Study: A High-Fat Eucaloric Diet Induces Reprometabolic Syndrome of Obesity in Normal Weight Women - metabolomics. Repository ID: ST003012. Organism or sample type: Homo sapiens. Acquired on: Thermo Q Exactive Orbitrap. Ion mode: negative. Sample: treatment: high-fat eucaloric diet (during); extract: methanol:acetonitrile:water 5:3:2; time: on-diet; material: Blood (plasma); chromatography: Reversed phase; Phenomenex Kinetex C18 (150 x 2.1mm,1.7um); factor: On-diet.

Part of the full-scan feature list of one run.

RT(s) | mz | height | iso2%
221 | 121.027 | 3.4e5 | -
221 | 238.085 | 3.4e5 | -
221 | 173.057 | 3.1e5 | -
221 | 176.057 | 3.0e5 | -
221 | 151.025 | 2.4e5 | -
221 | 181.051 | 1.9e5 | -
221 | 119.048 | 1.9e5 | -
221 | 149.009 | 1.8e5 | -
221 | 161.010 | 1.6e5 | -
221 | 216.052 | 1.4e5 | -
221 | 183.042 | 1.3e5 | -
221 | 145.038 | 1.3e5 | -
221 | 224.069 | 1.3e5 | -
221 | 187.037 | 1.3e5 | -
221 | 160.014 | 1.0e5 | -
221 | 183.030 | 9.8e4 | -
221 | 254.080 | 9.6e4 | -
221 | 129.032 | 9.4e4 | -
221 | 114.948 | 7.3e4 | -
221 | 108.040 | 7.0e4 | -
221 | 128.012 | 6.7e4 | -
222 | 250.085 | 2.4e5 | -
222 | 265.096 | 1.3e5 | -
222 | 230.068 | 1.2e5 | -
222 | 185.065 | 1.1e5 | -
222 | 94.028 | 1.1e5 | -
222 | 306.122 | 9.2e4 | -
222 | 236.094 | 9.2e4 | -
222 | 688.581 | 8.4e4 | -
222 | 106.046 | 1.2e5 | -
223 | 116.923 | 3.6e5 | -
223 | 121.998 | 2.8e5 | -
223 | 177.041 | 2.7e5 | -
223 | 106.045 | 2.1e5 | -
223 | 167.020 | 2.0e5 | -
223 | 140.009 | 1.8e5 | -
223 | 109.998 | 1.6e5 | -
223 | 77.013 | 1.3e5 | -
223 | 99.990 | 1.2e5 | -
223 | 105.019 | 9.8e4 | -
223 | 137.009 | 7.7e4 | -
223 | 147.075 | 7.1e4 | -
223 | 123.019 | 4.3e5 | -
223 | 134.054 | 3.3e5 | -
223 | 126.030 | 1.6e5 | -
223 | 135.038 | 1.2e5 | -
223 | 84.021 | 1.0e5 | -
223 | 100.924 | 9.3e4 | -
223 | 176.065 | 6.8e4 | -
224 | 84.008 | 3.1e5 | -
224 | 182.950 | 1.9e5 | -
224 | 106.069 | 1.3e5 | -
224 | 84.019 | 1.2e5 | -
224 | 151.070 | 9.4e4 | -
224 | 140.939 | 8.4e4 | -
224 | 213.097 | 8.1e4 | -
224 | 280.095 | 7.3e4 | -
224 | 139.069 | 6.5e4 | -
224 | 159.938 | 4.4e5 | -
224 | 191.057 | 3.7e5 | -
224 | 132.922 | 1.8e5 | -
224 | 156.944 | 1.7e5 | -
224 | 205.966 | 1.6e5 | -
224 | 154.040 | 1.4e5 | -
224 | 262.988 | 8.2e4 | -
224 | 467.287 | 7.3e4 | -
224 | 206.076 | 7.2e4 | -
224 | 126.066 | 7.1e4 | -
224 | 192.088 | 6.9e4 | -
224 | 246.100 | 6.7e4 | -
224 | 245.116 | 8.4e4 | -
224 | 137.071 | 8.0e4 | -
224 | 277.004 | 7.1e4 | -
224 | 142.943 | 6.5e4 | -
224 | 178.066 | 6.4e4 | -
225 | 702.598 | 8.4e4 | -
225 | 185.074 | 7.6e4 | -
225 | 207.088 | 5.7e4 | -
225 | 346.993 | 4.2e5 | -
225 | 885.551 | 2.3e5 | -
225 | 194.048 | 1.4e5 | -
225 | 134.893 | 1.4e5 | -
225 | 201.957 | 1.2e5 | -
225 | 898.492 | 1.1e5 | -
225 | 534.355 | 9.3e4 | -
225 | 453.271 | 5.8e4 | -
225 | 750.546 | 4.2e5 | -
225 | 776.562 | 2.4e5 | -
225 | 700.529 | 1.5e5 | -
225 | 595.495 | 1.3e5 | -
225 | 744.554 | 1.3e5 | -
225 | 922.491 | 1.2e5 | -
225 | 288.073 | 1.1e5 | -
225 | 417.341 | 6.8e4 | -
225 | 766.540 | 5.8e4 | -
226 | 403.325 | 5.5e4 | -
226 | 716.524 | 2.1e5 | -
226 | 890.593 | 1.9e5 | 21
226 | 820.607 | 1.1e5 | -
226 | 777.564 | 1.0e5 | -
226 | 844.608 | 9.2e4 | -
226 | 748.530 | 5.2e4 | -
226 | 96.066 | 5.1e4 | -
226 | 93.399 | 4.6e4 | -
227 | 160.935 | 4.5e5 | -
227 | 792.578 | 3.3e5 | 13
227 | 256.846 | 3.3e5 | -
227 | 727.549 | 2.3e5 | -
227 | 818.592 | 2.1e5 | -
227 | 201.906 | 9.6e4 | -
227 | 257.847 | 7.0e4 | -
227 | 174.886 | 6.7e4 | -
227 | 899.495 | 5.7e4 | -
227 | 94.508 | 5.5e4 | -
227 | 207.105 | 5.3e4 | -
227 | 272.821 | 3.2e4 | -
227 | 285.083 | 3.6e5 | -
227 | 351.203 | 1.4e5 | -
227 | 102.955 | 1.0e5 | -
227 | 129.975 | 8.7e4 | -
227 | 164.034 | 7.5e4 | -
227 | 857.676 | 7.5e4 | -
227 | 167.020 | 5.3e4 | -
227 | 320.891 | 5.0e4 | -
227 | 274.886 | 4.9e4 | -
227 | 254.852 | 4.0e4 | -
227 | 144.066 | 3.9e4 | -
227 | 146.965 | 3.1e4 | -
227 | 804.576 | 3.9e5 | -
227 | 91.002 | 3.2e5 | -
227 | 876.577 | 2.9e5 | 23
227 | 180.972 | 2.6e5 | -
227 | 248.961 | 2.5e5 | -
227 | 173.056 | 2.5e5 | -
227 | 776.546 | 2.3e5 | -
227 | 101.932 | 2.1e5 | -
227 | 806.591 | 1.3e5 | -
227 | 830.593 | 1.3e5 | -
227 | 918.548 | 1.1e5 | -
227 | 894.548 | 1.1e5 | -
227 | 102.018 | 9.6e4 | -
227 | 470.152 | 9.0e4 | -
227 | 316.948 | 7.8e4 | -
227 | 252.904 | 7.3e4 | -
227 | 91.842 | 7.1e4 | -
227 | 132.029 | 6.9e4 | -
227 | 185.915 | 6.9e4 | -
227 | 832.607 | 6.7e4 | -
227 | 105.018 | 6.4e4 | -
227 | 142.928 | 5.6e4 | -
227 | 342.873 | 4.6e4 | -
227 | 94.620 | 4.3e4 | -
227 | 91.953 | 3.5e4 | -
228 | 201.088 | 2.1e5 | -
228 | 116.034 | 1.7e5 | -
228 | 262.976 | 1.6e5 | -
228 | 342.000 | 1.6e5 | -
228 | 194.988 | 1.5e5 | -
228 | 524.279 | 1.3e5 | -
228 | 387.115 | 1.3e5 | -
228 | 145.923 | 1.2e5 | -
228 | 159.040 | 9.5e4 | -
228 | 98.938 | 9.4e4 | -
228 | 154.996 | 8.4e4 | -
228 | 330.964 | 8.2e4 | -
228 | 216.062 | 6.3e4 | -
228 | 102.931 | 5.9e4 | -
228 | 202.046 | 4.7e4 | -
228 | 130.050 | 4.4e4 | -
228 | 564.331 | 2.9e5 | -
228 | 747.567 | 1.2e5 | -
228 | 538.316 | 9.0e4 | -
228 | 634.335 | 8.7e4 | -
228 | 636.351 | 7.9e4 | -
228 | 461.965 | 7.6e4 | -
228 | 117.054 | 7.5e4 | -
228 | 932.564 | 7.1e4 | -
228 | 137.023 | 6.5e4 | -
228 | 908.564 | 5.3e4 | -
228 | 638.369 | 4.9e4 | -
228 | 401.131 | 4.8e4 | -
228 | 443.920 | 4.2e4 | -
228 | 650.366 | 4.0e4 | -
228 | 359.990 | 4.0e4 | -
228 | 816.577 | 3.8e5 | -
228 | 588.331 | 3.2e5 | -
228 | 578.347 | 2.7e5 | -
228 | 155.990 | 2.3e5 | -
228 | 517.245 | 2.2e5 | -
228 | 480.310 | 1.7e5 | -
228 | 128.958 | 1.7e5 | -
228 | 71.012 | 1.6e5 | -
228 | 790.563 | 1.6e5 | -
228 | 834.530 | 1.6e5 | -
228 | 348.998 | 1.3e5 | -
228 | 122.032 | 1.1e5 | -
228 | 203.082 | 9.7e4 | -
228 | 171.102 | 9.4e4 | -
228 | 478.295 | 8.4e4 | -
228 | 810.530 | 8.1e4 | -
